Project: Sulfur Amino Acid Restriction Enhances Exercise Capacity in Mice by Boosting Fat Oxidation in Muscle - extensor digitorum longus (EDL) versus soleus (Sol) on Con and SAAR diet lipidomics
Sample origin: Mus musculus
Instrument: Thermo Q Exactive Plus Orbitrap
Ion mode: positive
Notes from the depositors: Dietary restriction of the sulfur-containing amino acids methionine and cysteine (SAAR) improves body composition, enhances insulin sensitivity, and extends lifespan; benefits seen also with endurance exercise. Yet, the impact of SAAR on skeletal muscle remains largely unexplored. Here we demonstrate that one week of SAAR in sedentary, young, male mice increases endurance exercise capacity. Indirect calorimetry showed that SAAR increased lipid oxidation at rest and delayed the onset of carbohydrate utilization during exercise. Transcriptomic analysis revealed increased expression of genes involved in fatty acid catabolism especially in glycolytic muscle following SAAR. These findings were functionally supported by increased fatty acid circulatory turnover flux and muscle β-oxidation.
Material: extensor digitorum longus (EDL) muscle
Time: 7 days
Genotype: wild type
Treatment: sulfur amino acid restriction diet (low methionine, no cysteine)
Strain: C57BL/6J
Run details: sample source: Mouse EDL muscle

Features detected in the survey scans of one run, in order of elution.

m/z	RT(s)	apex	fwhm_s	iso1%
469.328	809	1.1e5	14	-
500.337	809	7.9e4	25	-
700.235	809	7.1e4	6	-
397.349	809	5.6e4	28	-
546.451	811	2.6e5	11	32
705.590	811	2.4e5	13	46
647.422	811	1.6e5	16	38
646.507	811	1.4e5	10	-
489.441	811	1.2e5	8	-
828.755	811	1.1e5	24	-
365.302	811	1.0e5	34	-
548.467	811	7.4e4	10	-
547.403	811	7.4e4	20	-
462.306	811	6.9e4	21	-
592.460	811	6.8e4	6	-
812.541	811	5.9e4	8	-
750.745	811	5.5e4	11	-
464.430	811	5.4e4	10	-
266.284	811	4.9e4	17	-
569.384	812	1.3e5	10	-
679.670	812	1.3e5	11	-
812.492	812	1.1e5	10	-
521.529	812	8.4e4	8	-
888.775	812	8.4e4	28	-
780.569	812	8.2e4	28	-
792.710	812	7.8e4	24	-
787.706	812	6.3e4	11	-
533.884	812	6.2e4	23	-
792.736	812	5.5e4	20	-
790.558	814	2.2e5	18	50
839.512	814	1.9e5	13	44
712.642	814	1.0e5	11	-
770.509	814	8.3e4	13	-
480.396	814	6.0e4	17	-
311.313	814	5.3e4	21	-
446.311	814	4.7e4	13	-
711.639	815	1.3e5	14	-
437.446	815	1.1e5	28	-
649.401	815	1.1e5	16	-
982.862	815	9.9e4	17	-
411.310	815	6.4e4	30	-
840.549	815	6.4e4	7	-
880.584	817	2.7e5	11	67
836.521	817	2.3e5	8	56
904.692	817	4.8e4	8	-
717.591	818	2.3e5	10	44
770.569	818	2.2e5	10	41
812.522	818	1.3e5	10	76
750.505	818	7.4e4	8	-
694.689	818	6.9e4	10	-
466.380	818	6.8e4	25	-
383.399	818	6.8e4	28	-
284.294	818	5.8e4	24	-
862.752	818	5.3e4	16	-
737.546	818	4.9e4	16	-
764.706	818	4.6e4	18	-
399.177	819	3.1e5	219	25
794.569	819	2.8e5	14	48
981.859	819	1.5e5	20	-
753.427	819	1.1e5	38	-
728.666	819	1.1e5	34	-
332.331	819	6.2e4	10	-
382.170	819	6.0e4	28	-
572.436	819	5.5e4	13	-
411.365	819	5.0e4	8	-
832.485	821	3.0e5	8	51
864.266	821	2.1e5	8	70
798.744	821	2.0e5	13	62
750.558	821	1.6e5	102	-
816.754	821	1.1e5	16	79
834.591	821	1.1e5	8	-
764.574	821	7.4e4	37	61
632.277	821	6.4e4	6	-
651.567	822	1.4e5	11	-
697.365	822	1.3e5	94	-
830.770	822	1.0e5	18	-
516.426	822	9.7e4	10	-
560.394	822	6.2e4	31	-
739.644	822	4.7e4	14	-
740.522	824	2.5e5	10	41
811.702	824	1.9e5	112	-
786.707	824	9.2e4	23	-
272.185	824	5.6e4	16	-
776.741	824	5.3e4	7	-
812.758	825	2.1e5	8	-
847.732	825	2.0e5	30	-
874.760	825	1.6e5	27	60
801.764	825	1.2e5	11	-
427.378	825	1.2e5	8	-
798.708	825	9.6e4	137	-
394.352	825	6.6e4	28	-
749.685	825	6.3e4	7	-
829.757	825	5.5e4	16	-
886.508	826	2.6e5	7	40
834.729	826	2.3e5	13	47
732.661	826	1.9e5	35	-
856.585	826	1.6e5	15	56
690.505	826	1.3e5	11	-
694.459	826	9.3e4	10	57
698.648	826	7.4e4	8	-
911.557	828	1.5e5	14	-
939.678	828	1.3e5	10	-
893.672	828	9.3e4	8	-
879.657	828	8.5e4	7	-
848.628	828	6.0e4	8	-
805.053	829	3.0e5	14	51
806.839	829	2.2e5	11	-
776.523	829	1.4e5	6	-
819.277	829	9.9e4	6	-
757.906	829	7.9e4	8	-
600.468	829	7.1e4	15	-
816.620	829	6.7e4	8	-
805.849	831	2.3e5	8	55
923.685	831	2.1e5	13	-
793.560	831	2.0e5	17	84
886.553	831	6.6e4	10	-
558.327	831	6.0e4	14	-
796.526	832	1.8e5	13	-
818.277	832	1.1e5	8	-
759.237	832	1.1e5	10	-
860.520	832	9.4e4	11	-
807.297	833	3.2e5	13	54
910.554	833	2.3e5	14	-
816.549	833	2.1e5	11	119
805.828	833	1.8e5	7	-
697.644	833	1.3e5	17	-
965.862	833	1.0e5	13	-
399.365	833	8.8e4	32	-
740.578	833	8.7e4	34	-
783.268	833	8.3e4	7	-
584.473	833	7.9e4	24	-
702.211	833	7.2e4	63	-
904.693	833	7.0e4	10	-
819.065	833	6.3e4	15	-
790.588	833	6.1e4	18	-
820.524	835	1.6e5	13	51
793.052	835	1.1e5	7	-
862.552	835	8.8e4	11	-
791.540	835	8.1e4	10	-
899.683	835	7.6e4	7	-
408.367	835	6.6e4	10	-
865.527	836	1.2e5	10	-
368.388	836	9.4e4	10	-
731.657	836	8.0e4	21	-
440.358	836	7.2e4	75	-
676.679	836	6.5e4	8	-
355.299	836	6.0e4	13	-
256.263	836	5.3e4	10	-
651.343	838	1.8e5	10	-
647.422	838	7.3e4	32	-
767.408	838	6.9e4	8	-
305.247	838	5.7e4	17	-
792.552	839	2.1e5	10	-
780.791	839	1.9e5	11	45
792.790	839	1.5e5	14	73
889.528	839	1.3e5	14	-
768.551	839	1.1e5	14	72
626.590	839	1.1e5	13	-
679.635	839	8.8e4	106	-
378.211	839	4.9e4	10	-
814.536	840	1.9e5	11	63
576.465	840	1.7e5	87	-
907.843	840	1.2e5	10	64
620.492	840	7.8e4	32	-
589.460	840	7.5e4	20	-
650.004	840	6.9e4	58	-
640.586	840	6.7e4	15	-
446.290	840	6.4e4	27	-
680.578	840	6.2e4	11	-
870.539	840	5.6e4	6	-
802.478	843	1.6e5	10	50
723.707	843	1.0e5	44	-
272.185	843	5.6e4	10	-
771.707	845	3.2e5	10	-
795.708	845	2.8e5	20	46
695.644	845	1.9e5	13	-
623.503	845	1.8e5	11	48
858.765	845	1.4e5	31	60
846.537	845	1.1e5	22	-
875.763	845	9.6e4	68	-
833.716	845	9.4e4	91	-
746.704	845	8.8e4	24	-
810.726	845	7.5e4	7	-
534.452	845	5.5e4	24	-
860.744	846	3.1e5	93	-
735.636	846	2.9e5	10	62
696.649	846	2.8e5	11	-
788.749	846	2.6e5	75	31
738.505	846	1.1e5	10	-
915.544	846	1.1e5	11	-
872.781	846	9.8e4	25	-
718.574	846	9.2e4	8	-
675.677	846	8.9e4	101	-
882.599	846	8.2e4	6	-
674.619	846	6.7e4	17	-
658.525	846	6.5e4	14	-
762.504	847	1.6e5	8	42
770.734	847	7.3e4	38	-
762.558	847	7.0e4	25	-
411.310	847	6.8e4	17	-
